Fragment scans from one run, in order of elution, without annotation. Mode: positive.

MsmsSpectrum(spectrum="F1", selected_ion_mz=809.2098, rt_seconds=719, mz_values=[117.0907, 157.1219, 175.1313, 233.1782, 313.1983, 331.2101, 389.2480, 447.2890, 491.3194, 505.3320, 549.3575, 563.3738, 583.2478, 607.4038, 651.4290, 665.4467, 677.4377, 723.4851, 767.5071, 781.5267, 807.2349, 809.2095], intensity_values=[66, 39, 38, 30, 31, 30, 39, 75, 53, 48, 44, 48, 34, 57, 37, 46, 40, 41, 30, 38, 36, 100])

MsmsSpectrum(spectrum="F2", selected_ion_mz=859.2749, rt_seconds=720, mz_values=[117.0907, 175.1325, 186.1246, 433.2789, 447.2943, 491.3174, 492.3232, 506.3413, 535.3422, 549.3630, 563.3750, 593.3889, 607.4024, 651.4323, 665.4438, 709.4717, 723.4850, 767.5112, 825.5513, 855.2549, 857.5769, 859.2781], intensity_values=[44, 94, 40, 50, 78, 68, 42, 40, 45, 56, 69, 94, 63, 57, 83, 78, 54, 74, 55, 41, 75, 100])

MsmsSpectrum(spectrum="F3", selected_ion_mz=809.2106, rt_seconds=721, mz_values=[115.0760, 117.0906, 175.1319, 233.1750, 447.2921, 491.3210, 505.3344, 535.3402, 549.3613, 563.3815, 583.2568, 607.4055, 621.4185, 665.4433, 679.4612, 709.4706, 723.4871, 724.4798, 737.5116, 781.5281, 807.2213, 809.2105], intensity_values=[37, 67, 50, 36, 39, 23, 42, 27, 49, 24, 37, 43, 32, 66, 26, 37, 67, 23, 26, 29, 33, 100])

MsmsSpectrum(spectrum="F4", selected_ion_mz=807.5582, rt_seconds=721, mz_values=[115.0760, 117.0912, 173.1194, 175.1333, 277.2032, 295.2055, 389.2525, 433.2777, 447.2939, 491.3190, 505.3329, 549.3629, 563.3760, 583.2508, 593.3819, 607.4032, 665.4421, 709.4725, 723.4842, 737.5013, 767.5089, 781.5250], intensity_values=[56, 50, 45, 62, 36, 39, 58, 39, 62, 50, 45, 100, 45, 37, 37, 58, 58, 44, 63, 45, 35, 41])

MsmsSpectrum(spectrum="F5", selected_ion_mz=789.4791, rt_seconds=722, mz_values=[117.0914, 175.1330, 186.1227, 233.1732, 273.1855, 325.2346, 353.2628, 433.2725, 477.3065, 491.3202, 505.3334, 535.3412, 563.3804, 563.4650, 564.4673, 607.4043, 621.4095, 665.4425, 679.4501, 709.4686, 723.4822, 789.4786], intensity_values=[8, 11, 14, 18, 8, 11, 8, 9, 12, 11, 12, 9, 13, 48, 12, 16, 10, 10, 10, 10, 12, 100])

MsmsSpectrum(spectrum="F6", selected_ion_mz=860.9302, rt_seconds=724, mz_values=[117.0927, 175.1326, 433.2760, 491.3219, 505.3348, 535.3464, 549.3622, 563.3764, 593.3879, 607.4023, 621.4219, 651.4329, 665.4447, 695.4595, 709.4741, 723.4873, 767.5165, 825.5543, 857.9083, 858.9478, 859.2812, 860.9332], intensity_values=[13, 14, 18, 14, 15, 14, 22, 15, 13, 22, 11, 20, 20, 10, 16, 15, 15, 12, 12, 21, 40, 100])

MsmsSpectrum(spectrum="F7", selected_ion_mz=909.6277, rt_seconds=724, mz_values=[117.0907, 173.1180, 175.1324, 186.1263, 375.2380, 419.2629, 433.2762, 535.3484, 549.3607, 593.3830, 607.3992, 637.4168, 651.4316, 709.4721, 723.4816, 753.5002, 767.5148, 797.5218, 811.5386, 907.6360, 907.9822, 909.6298], intensity_values=[11, 11, 12, 8, 11, 10, 13, 12, 9, 13, 18, 11, 10, 14, 11, 8, 11, 9, 9, 13, 18, 100])

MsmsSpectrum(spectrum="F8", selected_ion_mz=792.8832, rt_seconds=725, mz_values=[115.0749, 117.0909, 147.1028, 175.1327, 219.1595, 233.1724, 325.2338, 353.2634, 563.4633, 564.4702, 607.4045, 619.3999, 651.4315, 665.4342, 679.4611, 723.4961, 725.5198, 726.5187, 787.1976, 789.4772, 790.4866, 792.8818], intensity_values=[17, 18, 18, 17, 20, 21, 23, 23, 72, 62, 15, 14, 24, 17, 18, 17, 90, 45, 23, 100, 85, 37])

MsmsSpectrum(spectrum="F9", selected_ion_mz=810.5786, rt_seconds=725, mz_values=[117.0915, 173.1200, 175.1341, 233.1746, 389.2517, 447.2933, 448.3019, 491.3200, 505.3364, 549.3609, 563.3773, 607.4033, 621.4156, 665.4431, 666.4521, 709.4734, 723.4877, 737.4974, 767.5187, 806.5654, 808.8777, 810.5745], intensity_values=[51, 39, 75, 41, 51, 75, 41, 69, 82, 72, 96, 62, 45, 95, 60, 45, 58, 40, 41, 40, 100, 76])

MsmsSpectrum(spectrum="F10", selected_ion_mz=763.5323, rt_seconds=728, mz_values=[117.0901, 173.1166, 175.1318, 233.1764, 389.2504, 447.2924, 549.3655, 561.3557, 563.3777, 607.3967, 619.4014, 621.4125, 723.4898, 737.5075, 740.4821, 757.8537, 760.1883, 760.5042, 760.8456, 761.1680, 761.2615, 763.5347], intensity_values=[55, 33, 55, 37, 72, 34, 42, 36, 52, 56, 35, 47, 37, 39, 36, 50, 76, 67, 54, 70, 35, 100])

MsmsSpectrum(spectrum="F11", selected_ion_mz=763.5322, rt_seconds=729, mz_values=[115.0751, 117.0907, 161.1170, 173.1191, 215.1428, 233.1730, 331.2142, 389.2545, 491.3229, 505.3336, 563.3733, 607.4014, 621.4176, 679.4571, 723.4911, 737.5016, 760.1744, 760.5164, 760.8500, 761.1752, 762.0048, 763.5275], intensity_values=[85, 71, 64, 48, 52, 51, 51, 48, 53, 65, 55, 61, 68, 51, 72, 89, 100, 99, 84, 62, 70, 85])

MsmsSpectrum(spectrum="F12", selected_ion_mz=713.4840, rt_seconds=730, mz_values=[115.0762, 117.0908, 173.1192, 233.1745, 241.1423, 375.2345, 447.2889, 526.3287, 535.3486, 562.3659, 594.3800, 606.8970, 607.3989, 608.4178, 651.4295, 695.4557, 709.2159, 709.4722, 710.4736, 711.4783, 711.8163, 713.4886], intensity_values=[57, 58, 45, 72, 64, 50, 45, 48, 79, 51, 67, 67, 88, 50, 96, 66, 46, 69, 47, 73, 100, 59])

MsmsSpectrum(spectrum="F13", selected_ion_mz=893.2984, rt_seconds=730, mz_values=[115.0762, 117.0910, 161.1170, 175.1334, 219.1590, 375.2333, 433.2838, 447.2924, 491.3216, 549.3607, 607.4019, 637.4125, 651.4313, 709.4677, 753.4951, 767.5115, 811.5311, 825.5522, 883.6012, 889.5931, 891.6074, 893.2992], intensity_values=[58, 77, 85, 77, 62, 57, 72, 63, 65, 100, 78, 57, 89, 71, 66, 71, 56, 57, 54, 64, 75, 99])

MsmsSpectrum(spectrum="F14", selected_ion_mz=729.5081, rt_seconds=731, mz_values=[117.0896, 175.1309, 186.1232, 215.1482, 273.1845, 313.1985, 389.2504, 447.2875, 505.3337, 563.3707, 621.4149, 622.4209, 685.4360, 689.1981, 725.5085, 725.7314, 725.9877, 726.2290, 726.5145, 726.7386, 727.5231, 729.5103], intensity_values=[55, 45, 40, 41, 36, 56, 43, 35, 61, 89, 52, 43, 37, 40, 66, 61, 70, 43, 86, 40, 50, 100])

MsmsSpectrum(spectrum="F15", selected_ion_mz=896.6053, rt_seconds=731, mz_values=[115.0748, 117.0924, 186.1222, 433.2758, 447.2936, 491.3164, 549.3611, 563.3786, 607.4040, 651.4320, 665.4456, 695.4584, 709.4705, 723.4864, 753.4995, 825.5588, 869.5826, 883.5952, 893.6328, 894.6156, 894.9551, 896.6079], intensity_values=[5, 4, 4, 5, 8, 6, 8, 4, 7, 7, 6, 4, 7, 6, 4, 4, 4, 4, 7, 17, 24, 100])

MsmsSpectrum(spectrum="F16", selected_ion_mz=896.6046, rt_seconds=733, mz_values=[115.0760, 117.0901, 175.1342, 389.2538, 433.2797, 491.3177, 535.3437, 549.3612, 593.3896, 607.4025, 651.4285, 665.4489, 709.4734, 723.4850, 724.4874, 767.5153, 768.5183, 893.2946, 893.6412, 894.6223, 894.9550, 896.6081], intensity_values=[5, 8, 7, 5, 6, 7, 8, 7, 5, 10, 6, 9, 6, 6, 5, 6, 4, 7, 9, 19, 44, 100])

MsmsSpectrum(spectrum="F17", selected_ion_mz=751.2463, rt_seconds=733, mz_values=[117.0934, 161.1170, 179.1156, 219.1620, 233.1731, 469.2701, 475.8136, 491.3175, 495.2915, 497.3060, 505.3455, 526.8392, 555.3696, 593.3849, 607.4013, 637.4189, 651.4360, 695.4512, 709.4720, 745.5043, 748.5248, 751.2477], intensity_values=[27, 22, 31, 21, 29, 29, 26, 21, 25, 38, 26, 22, 40, 22, 21, 27, 24, 32, 24, 24, 28, 100])

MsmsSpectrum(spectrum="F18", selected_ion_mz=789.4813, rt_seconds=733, mz_values=[143.1060, 208.1351, 233.1746, 313.2748, 325.2371, 353.2640, 389.2537, 447.2916, 448.2967, 491.3201, 505.3387, 549.3621, 563.3785, 563.4634, 564.4640, 579.3691, 621.4180, 651.4294, 665.4517, 723.4814, 753.4941, 789.4785], intensity_values=[11, 10, 12, 13, 15, 11, 20, 12, 9, 11, 13, 12, 25, 43, 17, 12, 12, 13, 12, 16, 11, 100])

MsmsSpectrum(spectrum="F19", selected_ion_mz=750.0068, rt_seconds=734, mz_values=[118.0977, 143.1097, 201.1275, 231.1583, 237.1555, 401.2448, 433.2807, 497.3052, 505.3338, 535.3499, 549.4921, 579.3611, 593.3913, 623.3958, 651.4291, 652.4387, 695.4562, 709.4762, 723.4858, 746.1646, 748.2570, 750.0074], intensity_values=[47, 60, 53, 50, 67, 46, 51, 45, 73, 57, 45, 46, 83, 52, 82, 79, 77, 75, 92, 100, 53, 59])

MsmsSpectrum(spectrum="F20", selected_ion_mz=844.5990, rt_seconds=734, mz_values=[115.0741, 117.0909, 161.1174, 175.1328, 389.2533, 433.2802, 447.2915, 491.3190, 505.3357, 549.3658, 563.3732, 621.4167, 651.4283, 665.4442, 709.4664, 723.4887, 767.5103, 777.5477, 778.5478, 781.5226, 842.8972, 844.6031], intensity_values=[26, 32, 25, 42, 30, 24, 39, 35, 38, 30, 25, 31, 37, 57, 35, 40, 27, 100, 28, 32, 59, 44])

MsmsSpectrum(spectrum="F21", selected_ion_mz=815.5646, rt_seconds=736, mz_values=[433.2784, 491.3163, 505.3352, 549.3617, 563.3790, 607.4034, 621.4215, 665.4438, 723.4883, 724.4833, 767.5131, 781.5293, 811.4610, 811.9002, 812.2295, 812.4609, 812.5649, 812.8961, 813.4641, 813.5502, 813.8846, 815.5632], intensity_values=[3, 3, 3, 3, 4, 4, 4, 5, 4, 3, 3, 4, 5, 7, 8, 6, 7, 4, 4, 73, 100, 8])

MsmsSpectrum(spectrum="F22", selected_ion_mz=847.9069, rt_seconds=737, mz_values=[115.0751, 117.0908, 175.1337, 233.1771, 433.2783, 447.2942, 491.3217, 505.3355, 549.3622, 607.4029, 621.4213, 651.4310, 665.4453, 709.4746, 723.4917, 767.5161, 777.5461, 778.5496, 781.5303, 845.9186, 846.2516, 847.9081], intensity_values=[6, 11, 8, 6, 5, 9, 7, 9, 10, 10, 5, 8, 9, 5, 7, 6, 13, 7, 7, 30, 36, 100])

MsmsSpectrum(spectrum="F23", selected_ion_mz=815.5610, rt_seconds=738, mz_values=[175.1339, 447.2957, 505.3370, 549.3611, 563.3751, 589.4767, 607.4023, 621.4155, 665.4452, 723.4891, 806.5629, 811.4625, 811.8983, 812.2311, 812.4662, 812.5654, 812.9015, 813.2342, 813.4681, 813.5511, 813.8859, 815.5602], intensity_values=[3, 2, 3, 3, 4, 2, 5, 2, 3, 3, 2, 6, 9, 17, 6, 13, 9, 4, 4, 65, 100, 6])

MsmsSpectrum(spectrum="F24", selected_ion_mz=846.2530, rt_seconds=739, mz_values=[117.0906, 389.2518, 433.2769, 447.2913, 491.3177, 505.3338, 549.3586, 563.3773, 607.3997, 665.4415, 679.4559, 709.4708, 723.4885, 767.5092, 777.5464, 781.5280, 840.5735, 843.2301, 843.5706, 844.2628, 844.6038, 846.2531], intensity_values=[13, 13, 12, 12, 12, 12, 16, 11, 15, 16, 10, 12, 10, 13, 15, 10, 10, 11, 19, 9, 13, 100])

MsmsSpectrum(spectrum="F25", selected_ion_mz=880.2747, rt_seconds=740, mz_values=[117.0909, 173.1151, 175.1338, 179.1172, 233.1733, 288.1894, 389.2525, 447.2873, 563.3771, 607.3958, 651.4250, 665.4430, 767.5106, 811.4654, 812.4688, 862.2346, 876.9268, 877.2567, 877.5867, 877.9245, 878.2692, 880.2773], intensity_values=[53, 36, 30, 24, 22, 23, 39, 26, 29, 27, 33, 25, 24, 46, 31, 23, 40, 100, 92, 63, 41, 54])

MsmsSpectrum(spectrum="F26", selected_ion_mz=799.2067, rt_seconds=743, mz_values=[117.0916, 175.1330, 389.2520, 447.2921, 491.3177, 505.3334, 549.3571, 563.3758, 564.3777, 607.4001, 621.4207, 665.4423, 666.4479, 679.4611, 680.4637, 723.4824, 737.4966, 781.5297, 795.5511, 797.2187, 797.5550, 799.2074], intensity_values=[11, 6, 7, 9, 6, 9, 4, 10, 4, 9, 7, 6, 4, 9, 4, 9, 5, 5, 5, 16, 25, 100])

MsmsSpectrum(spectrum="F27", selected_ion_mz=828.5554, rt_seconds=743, mz_values=[117.0921, 161.1167, 175.1319, 186.1258, 220.1639, 313.1965, 447.2944, 505.3352, 549.3554, 563.3755, 621.4182, 651.4285, 665.4425, 679.4712, 709.4725, 723.4808, 767.5090, 821.2305, 824.2145, 826.5778, 826.9031, 828.5607], intensity_values=[25, 14, 32, 20, 13, 13, 15, 18, 20, 18, 19, 16, 15, 19, 21, 25, 14, 18, 20, 25, 32, 100])

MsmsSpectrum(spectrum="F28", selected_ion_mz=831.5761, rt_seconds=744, mz_values=[115.0736, 117.0900, 161.1163, 219.1635, 317.1962, 389.2513, 434.2761, 491.3163, 549.3589, 607.4053, 621.4125, 665.4452, 709.4695, 723.4841, 737.4986, 828.2196, 828.5585, 828.6714, 828.8937, 829.2255, 829.5568, 831.5828], intensity_values=[13, 12, 19, 11, 12, 12, 13, 16, 11, 11, 19, 19, 12, 19, 15, 26, 92, 13, 100, 39, 11, 29])

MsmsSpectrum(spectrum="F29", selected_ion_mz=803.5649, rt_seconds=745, mz_values=[175.1295, 266.1769, 375.2316, 447.3022, 491.3125, 497.3054, 505.3369, 547.3317, 549.3581, 561.3597, 563.3792, 593.3754, 651.4304, 665.4418, 666.4405, 723.4756, 798.8771, 799.2035, 799.5391, 799.8730, 800.2066, 803.5648], intensity_values=[13, 10, 10, 11, 12, 27, 10, 19, 11, 14, 10, 11, 12, 11, 10, 10, 10, 45, 47, 32, 21, 100])

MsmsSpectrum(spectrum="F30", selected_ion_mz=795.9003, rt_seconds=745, mz_values=[117.0903, 175.1333, 433.2779, 447.2942, 491.3199, 505.3369, 506.3424, 549.3596, 563.3756, 607.3984, 621.4180, 622.4149, 665.4393, 679.4562, 723.4850, 735.4788, 737.4990, 781.5291, 791.5534, 791.8794, 794.1962, 795.9039], intensity_values=[50, 58, 39, 100, 35, 51, 40, 66, 67, 49, 79, 37, 57, 51, 60, 39, 43, 36, 43, 43, 53, 51])

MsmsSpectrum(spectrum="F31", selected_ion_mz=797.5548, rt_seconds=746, mz_values=[117.0911, 157.1024, 233.1748, 331.2076, 389.2508, 447.2924, 491.3173, 505.3359, 549.3594, 563.3761, 607.4018, 621.4175, 665.4430, 679.4590, 723.4860, 735.4831, 737.5085, 781.5292, 794.5350, 794.8724, 795.5637, 797.5545], intensity_values=[25, 25, 20, 19, 35, 50, 18, 34, 24, 41, 43, 35, 22, 32, 30, 19, 21, 25, 21, 33, 20, 100])

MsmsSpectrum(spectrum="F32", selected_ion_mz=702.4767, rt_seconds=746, mz_values=[117.0903, 175.1348, 179.1149, 375.2357, 433.2804, 453.8000, 491.3193, 503.3166, 505.3339, 535.3488, 549.3608, 593.3855, 607.4038, 609.4060, 651.4304, 665.4481, 666.4423, 695.4493, 697.9659, 698.4686, 700.2099, 702.4710], intensity_values=[43, 55, 62, 47, 45, 57, 94, 56, 52, 56, 92, 66, 45, 44, 72, 100, 45, 47, 55, 41, 42, 43])

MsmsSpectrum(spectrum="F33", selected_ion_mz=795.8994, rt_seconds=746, mz_values=[157.1029, 175.1330, 233.1745, 331.2103, 389.2491, 433.2774, 447.2915, 491.3183, 505.3337, 549.3597, 563.3757, 621.4161, 622.4180, 665.4427, 679.4597, 723.4865, 737.5032, 738.5098, 781.5307, 791.5417, 791.8773, 794.2050], intensity_values=[34, 61, 33, 44, 45, 39, 93, 39, 71, 44, 71, 78, 33, 100, 52, 36, 36, 30, 37, 43, 50, 58])

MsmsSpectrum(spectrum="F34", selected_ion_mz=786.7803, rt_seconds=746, mz_values=[117.0905, 137.1069, 173.1186, 285.2399, 313.2740, 325.2347, 353.2670, 389.2549, 447.2893, 477.2955, 489.3209, 491.3195, 505.3327, 563.4641, 563.5326, 564.4675, 621.4170, 637.4235, 651.4365, 765.1761, 783.5146, 784.5225], intensity_values=[12, 13, 14, 13, 24, 15, 27, 12, 11, 13, 11, 14, 16, 100, 15, 32, 11, 12, 13, 12, 10, 22])

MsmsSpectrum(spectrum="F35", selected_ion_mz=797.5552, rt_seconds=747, mz_values=[175.1344, 433.2815, 447.2902, 491.3196, 505.3369, 549.3584, 563.3765, 607.4009, 621.4191, 665.4454, 679.4599, 680.4626, 723.4842, 737.4984, 781.5264, 790.2278, 794.1972, 794.5358, 794.8743, 795.5482, 795.9044, 797.5575], intensity_values=[13, 13, 18, 16, 24, 14, 18, 12, 17, 16, 12, 13, 24, 11, 12, 12, 25, 19, 18, 22, 16, 100])

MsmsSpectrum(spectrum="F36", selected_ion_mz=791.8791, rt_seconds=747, mz_values=[117.0918, 161.1187, 175.1319, 215.1456, 266.1762, 325.2331, 389.2578, 447.2954, 505.3363, 549.3583, 563.3752, 563.4632, 564.4681, 607.3982, 621.4157, 665.4365, 679.4650, 723.4861, 781.5265, 782.5229, 789.4758, 791.8821], intensity_values=[18, 23, 30, 19, 19, 17, 20, 32, 20, 19, 17, 96, 41, 16, 17, 25, 24, 21, 19, 17, 100, 17])

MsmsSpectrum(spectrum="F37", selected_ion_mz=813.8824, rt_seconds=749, mz_values=[117.0915, 390.2531, 447.2947, 491.3203, 505.3333, 549.3584, 555.2205, 583.2481, 589.4767, 607.4029, 621.4122, 665.4465, 723.4808, 806.2159, 810.5698, 811.4606, 811.5420, 811.8967, 812.0461, 812.2314, 812.3173, 813.8839], intensity_values=[4, 5, 8, 5, 5, 7, 4, 6, 14, 7, 6, 5, 4, 4, 5, 76, 5, 20, 4, 30, 6, 100])

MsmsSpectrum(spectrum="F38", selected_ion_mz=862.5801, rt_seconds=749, mz_values=[117.0912, 175.1338, 179.1143, 389.2463, 433.2723, 447.2934, 491.3168, 549.3611, 563.3776, 651.4302, 709.4792, 723.4877, 737.4984, 767.5135, 811.5440, 825.5461, 839.5687, 859.2636, 859.5993, 860.5913, 860.9291, 862.5811], intensity_values=[7, 5, 7, 4, 7, 8, 5, 5, 5, 7, 5, 6, 5, 6, 5, 5, 5, 5, 10, 18, 22, 100])

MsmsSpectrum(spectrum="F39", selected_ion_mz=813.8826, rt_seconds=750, mz_values=[117.0919, 175.1351, 233.1726, 389.2529, 433.2767, 447.2939, 505.3378, 549.3624, 563.3760, 583.2519, 589.4813, 607.4004, 665.4434, 679.4618, 709.4744, 737.4980, 806.5546, 810.5886, 811.4606, 811.8953, 812.2307, 813.8848], intensity_values=[8, 7, 5, 5, 5, 5, 5, 5, 7, 7, 10, 6, 7, 6, 5, 5, 5, 5, 88, 19, 22, 100])

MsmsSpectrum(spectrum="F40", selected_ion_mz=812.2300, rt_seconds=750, mz_values=[433.2776, 447.2941, 491.3145, 505.3350, 549.3654, 555.2252, 563.3766, 583.2521, 584.2504, 589.4765, 590.4796, 593.3860, 607.4019, 651.4279, 665.4418, 737.4969, 781.5246, 806.5580, 807.5475, 808.8812, 810.5670, 812.2319], intensity_values=[16, 19, 17, 20, 25, 16, 24, 34, 18, 38, 37, 24, 21, 21, 23, 18, 19, 16, 16, 16, 21, 100])

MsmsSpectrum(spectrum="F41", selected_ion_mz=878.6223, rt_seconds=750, mz_values=[117.0918, 161.1177, 175.1329, 219.1578, 447.2932, 491.3199, 549.3616, 607.4031, 651.4275, 665.4435, 709.4706, 723.4854, 767.5159, 811.4592, 825.5510, 874.5989, 874.9310, 875.2734, 875.6074, 876.2625, 876.9214, 878.6216], intensity_values=[67, 60, 59, 49, 43, 70, 72, 79, 50, 79, 74, 67, 52, 75, 42, 43, 42, 49, 49, 47, 51, 100])

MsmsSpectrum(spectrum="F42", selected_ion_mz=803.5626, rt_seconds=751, mz_values=[389.2462, 478.3056, 519.2866, 525.3409, 563.3821, 621.4101, 665.4507, 709.4802, 779.8585, 798.8689, 799.2050, 799.5450, 799.6652, 799.7932, 799.8756, 800.1304, 800.2076, 800.5525, 800.8713, 801.2256, 802.0264, 803.5620], intensity_values=[14, 18, 15, 22, 11, 12, 11, 15, 12, 15, 82, 100, 11, 11, 100, 12, 32, 39, 12, 12, 15, 88])

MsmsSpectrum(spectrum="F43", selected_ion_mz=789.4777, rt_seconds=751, mz_values=[161.1166, 186.1263, 208.1341, 233.1748, 244.1648, 273.1876, 295.2003, 313.2735, 325.2328, 389.2479, 447.2935, 505.3365, 547.3560, 549.3597, 563.3745, 563.4641, 564.4709, 608.4066, 621.4097, 679.4550, 781.5279, 789.4788], intensity_values=[14, 11, 10, 13, 15, 10, 11, 11, 15, 17, 19, 12, 12, 13, 13, 38, 19, 12, 21, 11, 16, 100])

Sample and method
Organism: Cyanobacteria
Acquired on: maXis
Dataset: Cyanobacteria Plate 32 33 34
MassIVE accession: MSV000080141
